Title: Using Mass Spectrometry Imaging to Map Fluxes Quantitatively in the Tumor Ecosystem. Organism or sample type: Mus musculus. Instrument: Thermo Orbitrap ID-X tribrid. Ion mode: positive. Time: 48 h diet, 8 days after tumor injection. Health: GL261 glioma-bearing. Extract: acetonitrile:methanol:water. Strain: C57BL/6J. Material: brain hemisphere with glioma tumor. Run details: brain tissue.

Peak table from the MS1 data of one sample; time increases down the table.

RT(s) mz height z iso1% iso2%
668 202.180 1.9e4 - - -
668 178.975 1.2e4 - - -
668 116.071 6.2e3 - - -
668 123.100 5.8e3 - - -
668 129.102 4.7e3 - - -
668 164.067 3.9e3 - - -
670 112.051 1.0e4 - - -
670 131.118 7.3e3 - - -
672 130.109 1.1e4 - - -
672 104.037 9.0e3 - - -
672 89.060 6.7e3 - - -
672 132.102 6.7e3 - - -
672 139.018 5.2e3 - - -
672 157.028 4.8e3 - - -
674 141.051 7.1e3 - - -
674 103.075 5.9e3 - - -
674 206.154 5.0e3 - - -
674 236.950 4.7e3 - - -
674 100.024 4.1e3 - - -
674 260.172 3.0e3 - - -
674 120.066 2.7e3 - - -
676 212.092 6.7e4 - - -
676 130.050 7.3e3 - - -
676 236.934 7.1e3 - - -
676 100.076 5.4e3 - - -
676 394.883 3.4e3 - - -
676 105.055 3.4e3 - - -
678 178.975 1.2e4 - - -
678 190.107 1.1e4 - - -
678 139.123 7.6e3 - - -
678 114.091 7.0e3 - - -
678 113.107 5.0e3 - - -
678 96.044 4.9e3 - - -
678 97.991 4.3e3 - - -
678 93.045 3.4e3 - - -
678 230.125 3.4e3 - - -
678 98.060 3.0e3 - - -
678 770.809 2.7e3 - - -
678 365.207 2.5e3 - - -
680 154.086 7.0e3 - - -
680 184.073 5.0e3 - - -
680 214.927 4.8e3 - - -
680 123.080 4.5e3 - - -
680 397.993 2.6e3 - - -
682 352.928 3.7e4 - - -
682 206.154 4.4e3 - - -
682 257.973 2.9e3 - - -
682 202.177 2.4e3 - - -
682 70.065 2.4e3 - - -
684 175.116 3.3e4 1 21 -
684 87.044 1.3e4 - - -
684 158.092 7.1e3 - - -
684 132.102 6.0e3 - - -
684 100.024 4.5e3 - - -
684 139.018 4.3e3 - - -
684 236.149 2.9e3 - - -
684 241.964 2.3e3 - - -
685 74.096 7.0e4 - - -
685 178.975 1.2e4 - - -
685 116.143 5.0e3 - - -
685 130.097 4.5e3 - - -
685 162.008 3.6e3 - - -
687 112.051 1.2e4 - - -
687 116.071 9.3e3 - - -
687 100.076 7.2e3 - - -
687 103.956 5.4e3 - - -
687 176.116 5.2e3 - - -
687 84.044 4.4e3 - - -
687 414.862 3.5e3 - - -
687 126.091 3.0e3 - - -
687 222.029 2.5e3 - - -
689 158.092 9.9e3 - - -
689 130.050 7.2e3 - - -
689 88.076 6.6e3 - - -
689 214.927 6.2e3 - - -
689 123.040 6.0e3 - - -
689 113.107 5.7e3 - - -
689 154.086 5.2e3 - - -
689 97.991 4.6e3 - - -
689 100.112 3.9e3 - - -
689 118.065 3.9e3 - - -
689 96.044 3.6e3 - - -
689 128.082 2.9e3 - - -
689 273.917 2.8e3 - - -
689 120.065 2.4e3 - - -
691 175.116 3.5e4 - - -
691 173.478 1.3e4 - - -
691 123.964 1.0e4 - - -
691 115.087 9.9e3 - - -
691 236.909 3.5e3 - - -
691 97.065 2.6e3 - - -
691 309.094 2.4e3 - - -
693 145.134 1.5e4 - - -
693 131.118 6.9e3 - - -
693 157.028 5.5e3 - - -
693 189.134 5.3e3 - - -
693 116.002 5.1e3 - - -
693 129.066 3.7e3 - - -
693 78.009 3.1e3 - - -
693 284.197 3.0e3 - - -
693 103.131 2.7e3 - - -
695 574.827 2.3e4 - - -
695 160.076 1.8e4 - - -
695 141.051 7.4e3 - - -
695 164.067 5.6e3 - - -
695 151.096 4.1e3 - - -
695 168.069 3.3e3 - - -
695 107.060 2.8e3 - - -
695 80.045 2.7e3 - - -
695 142.086 2.5e3 - - -
695 238.935 2.5e3 - - -
697 110.071 4.9e3 - - -
699 80.049 1.4e4 - - -
699 137.060 6.7e3 - - -
699 99.055 5.0e3 - - -
699 109.076 3.7e3 - - -
699 134.012 3.7e3 - - -
701 131.118 8.8e3 - - -
701 374.910 5.1e3 - - -
701 163.133 4.3e3 - - -
701 566.846 4.1e3 - - -
701 173.081 4.0e3 - - -
701 200.957 2.6e3 - - -
701 588.838 2.3e3 - - -
703 141.051 8.4e3 - - -
703 157.028 5.1e3 - - -
703 162.009 4.6e3 - - -
703 202.924 4.5e3 - - -
703 188.070 4.1e3 - - -
703 97.076 3.5e3 - - -
703 159.113 3.4e3 - - -
703 471.885 3.3e3 - - -
705 146.980 5.1e4 - - -
705 160.076 4.0e4 - - -
705 145.134 1.3e4 - - -
705 123.964 1.1e4 - - -
705 121.086 1.1e4 - - -
705 139.123 9.9e3 - - -
705 104.037 9.0e3 - - -
705 158.154 7.4e3 - - -
705 100.076 7.1e3 - - -
705 132.102 6.1e3 - - -
705 72.081 5.7e3 - - -
705 103.075 5.2e3 - - -
705 90.055 3.6e3 - - -
705 155.070 3.5e3 - - -
705 102.055 3.4e3 - - -
705 69.033 3.3e3 - - -
705 529.903 2.5e3 - - -
707 253.965 1.2e4 - - -
707 105.045 1.0e4 - - -
707 314.915 7.8e3 - - -
707 83.060 7.1e3 - - -
707 206.154 4.5e3 - - -
707 145.985 4.1e3 - - -
707 123.080 3.8e3 - - -
707 144.066 3.6e3 - - -
707 440.863 2.9e3 - - -
707 190.067 2.5e3 - - -
709 74.096 7.2e4 1 5 -
709 190.107 9.3e3 - - -
709 123.100 6.0e3 - - -
709 157.028 5.2e3 - - -
709 101.071 3.2e3 - - -
711 146.980 5.4e4 - - -
711 276.930 2.2e4 - - -
711 114.091 7.7e3 - - -
711 354.908 5.8e3 - - -
711 188.070 5.7e3 - - -
711 572.850 5.1e3 - - -
711 195.123 5.0e3 - - -
711 100.024 3.3e3 - - -
711 154.123 3.2e3 - - -
711 588.827 3.2e3 - - -
711 120.065 2.5e3 - - -
711 200.128 2.4e3 - - -
713 86.060 7.1e3 - - -
713 123.040 5.8e3 - - -
713 130.050 5.6e3 - - -
713 111.092 5.2e3 - - -
713 86.096 4.6e3 - - -
713 104.107 4.4e3 - - -
713 553.847 3.4e3 - - -
713 202.967 2.4e3 - - -
715 103.956 5.4e3 - - -
715 116.002 5.0e3 - - -
715 137.046 3.6e3 - - -
717 123.964 1.3e4 - - -
717 104.037 8.5e3 - - -
717 88.076 7.1e3 - - -
717 99.055 5.1e3 - - -
717 494.851 4.7e3 - - -
717 390.891 3.6e3 - - -
717 100.039 2.8e3 - - -
717 420.857 2.7e3 - - -
717 241.964 2.4e3 - - -
719 139.018 6.1e3 - - -
719 239.149 3.7e3 - - -
719 128.953 2.7e3 - - -
721 160.076 7.0e4 1 9 -
721 160.074 9.8e3 - - -
721 190.107 8.9e3 - - -
721 162.009 6.5e3 - - -
721 177.102 5.8e3 - - -
721 72.081 5.2e3 - - -
721 116.143 5.1e3 - - -
721 213.073 4.9e3 - - -
721 151.061 4.0e3 - - -
722 177.975 9.9e3 - - -
722 86.060 7.6e3 - - -
722 84.044 4.3e3 - - -
722 91.054 4.3e3 - - -
722 151.096 4.2e3 - - -
722 118.065 3.4e3 - - -
724 116.002 5.5e3 - - -
724 204.088 2.5e3 - - -
726 270.148 8.2e3 - - -
726 164.007 3.7e3 - - -
726 434.871 2.3e3 - - -
728 141.051 9.5e3 - - -
728 131.118 7.4e3 - - -
728 772.773 7.1e3 - - -
728 317.015 4.9e3 - - -
728 113.071 4.4e3 - - -
728 478.848 2.6e3 - - -
728 590.800 2.3e3 - - -
730 146.980 6.6e4 - - -
730 178.975 1.2e4 - - -
730 146.979 1.1e4 - - -
730 103.956 8.1e3 - - -
730 162.009 6.2e3 - - -
730 116.071 5.4e3 - - -
730 125.107 4.9e3 - - -
730 99.055 4.4e3 - - -
730 202.177 2.5e3 - - -
730 416.864 2.4e3 - - -
732 122.095 1.7e4 - - -
732 273.955 5.8e3 - - -
732 145.985 5.1e3 - - -
732 257.973 2.4e3 - - -
734 115.086 4.4e3 - - -
734 151.096 4.3e3 - - -
734 173.081 3.1e3 - - -
736 160.076 5.4e4 - - -
736 87.044 1.2e4 - - -
736 72.081 6.4e3 - - -
736 157.028 5.6e3 - - -
736 97.991 5.3e3 - - -
736 111.092 5.1e3 - - -
736 164.007 4.0e3 - - -
736 148.060 4.0e3 - - -
736 109.076 3.9e3 - - -
738 79.042 4.2e4 - - -
738 138.091 2.2e4 - - -
738 123.964 1.3e4 - - -
738 80.049 1.2e4 - - -
738 100.076 8.5e3 - - -
738 89.060 6.2e3 - - -
738 95.060 6.1e3 - - -
738 93.040 5.7e3 - - -
738 103.075 5.2e3 - - -
738 170.118 5.0e3 - - -
738 199.987 4.3e3 - - -
738 199.180 4.2e3 - - -
738 163.133 4.2e3 - - -
738 124.059 3.6e3 - - -
738 111.055 3.5e3 - - -
738 115.070 2.3e3 - - -
738 551.885 2.3e3 - - -
740 81.045 4.3e4 - - -
740 98.984 3.0e4 - - -
740 112.051 1.0e4 - - -
740 121.086 9.4e3 - - -
740 104.037 8.3e3 - - -
740 83.060 8.1e3 - - -
740 114.091 8.1e3 - - -
740 141.051 7.7e3 - - -
740 116.002 6.2e3 - - -
740 132.102 6.2e3 - - -
740 116.071 5.7e3 - - -
740 412.864 4.4e3 - - -
740 159.061 4.3e3 - - -
740 235.913 4.2e3 - - -
740 154.086 4.2e3 - - -
740 130.966 4.1e3 - - -
740 93.045 3.9e3 - - -
740 456.853 3.4e3 - - -
740 222.029 3.1e3 - - -
740 124.039 2.8e3 - - -
740 115.123 2.6e3 - - -
742 130.050 5.9e3 - - -
742 146.081 3.2e3 - - -
742 100.039 2.9e3 - - -
742 172.097 2.9e3 - - -
742 124.076 2.7e3 - - -
744 374.894 3.3e3 - - -
746 112.050 8.7e3 - - -
746 141.051 8.5e3 - - -
746 72.081 4.8e3 - - -
746 115.087 4.1e3 - - -
746 203.139 3.6e3 - - -
746 214.087 2.3e3 - - -
748 173.478 1.2e4 - - -
748 86.060 6.9e3 - - -
748 164.067 4.9e3 - - -
748 152.070 4.0e3 - - -
750 190.107 1.2e4 - - -
750 123.964 1.1e4 - - -
750 212.089 7.0e3 - - -
750 123.080 5.0e3 - - -
750 184.073 4.7e3 - - -
750 91.054 4.0e3 - - -
750 152.082 3.5e3 - - -
750 120.081 3.1e3 - - -
750 294.154 2.7e3 - - -
750 138.055 2.3e3 - - -
752 105.055 5.2e3 - - -
752 112.076 2.6e3 - - -
752 456.909 2.5e3 - - -
754 213.098 4.1e4 - - -
754 139.018 7.1e3 - - -
754 226.180 6.7e3 - - -
754 189.123 3.4e3 - - -
754 107.060 2.4e3 - - -
756 145.134 1.2e4 - - -
756 177.975 1.2e4 - - -
756 123.964 1.1e4 - - -
756 132.102 8.4e3 - - -
756 88.076 6.3e3 - - -
756 130.050 5.7e3 - - -
756 164.067 5.3e3 - - -
756 276.196 4.3e3 - - -
756 134.012 3.7e3 - - -
756 152.071 3.7e3 - - -
756 193.134 3.6e3 - - -
756 74.060 3.5e3 - - -
756 329.182 2.9e3 - - -
756 196.080 2.6e3 - - -
756 155.034 2.6e3 - - -
758 92.036 2.2e4 - - -
758 376.893 1.4e4 - - -
758 157.028 1.2e4 - - -
758 191.091 9.5e3 - - -
758 100.076 7.1e3 - - -
758 123.040 6.6e3 - - -
758 105.055 6.2e3 - - -
758 199.180 5.6e3 - - -
758 194.117 3.5e3 - - -
758 195.088 3.5e3 - - -
758 277.128 2.9e3 - - -
758 375.920 2.4e3 - - -
759 239.139 4.0e4 - - -
759 98.984 3.2e4 - - -
759 552.857 6.8e3 - - -
759 116.002 5.8e3 - - -
759 103.075 5.6e3 - - -
759 159.061 4.8e3 - - -
759 279.960 4.3e3 - - -
759 84.044 4.3e3 - - -
759 100.024 4.1e3 - - -
759 125.071 3.9e3 - - -
759 69.033 3.5e3 - - -
759 228.123 2.4e3 - - -
759 113.035 2.4e3 - - -
761 173.081 6.5e3 - - -
761 99.055 5.1e3 - - -
761 239.135 3.4e3 - - -
761 156.102 2.5e3 - - -
761 454.829 2.4e3 - - -
763 104.071 2.4e4 - - -
763 128.071 4.6e3 - - -
763 110.060 4.3e3 - - -
763 149.023 3.0e3 - - -
763 476.852 2.4e3 - - -
765 74.096 6.2e4 - - -
765 236.950 1.1e4 - - -
765 84.044 4.2e3 - - -
765 214.099 4.2e3 - - -
765 188.070 4.1e3 - - -
765 114.055 3.5e3 - - -
765 118.065 3.4e3 - - -
765 355.954 3.3e3 - - -
765 182.077 3.1e3 - - -
765 244.190 2.9e3 - - -
765 427.378 2.6e3 - - -
765 127.050 2.5e3 - - -
765 297.970 2.3e3 - - -
767 122.096 6.1e4 1 8 -
767 194.085 4.3e4 - - -
767 214.091 2.5e4 1 9 -
767 87.044 2.0e4 - - -
767 259.966 1.3e4 - - -
767 121.086 1.0e4 - - -
767 104.037 6.2e3 - - -
767 113.107 4.3e3 - - -
767 412.873 4.1e3 - - -
767 90.055 4.0e3 - - -
767 118.086 3.2e3 - - -
767 111.080 2.7e3 - - -
767 120.065 2.3e3 - - -
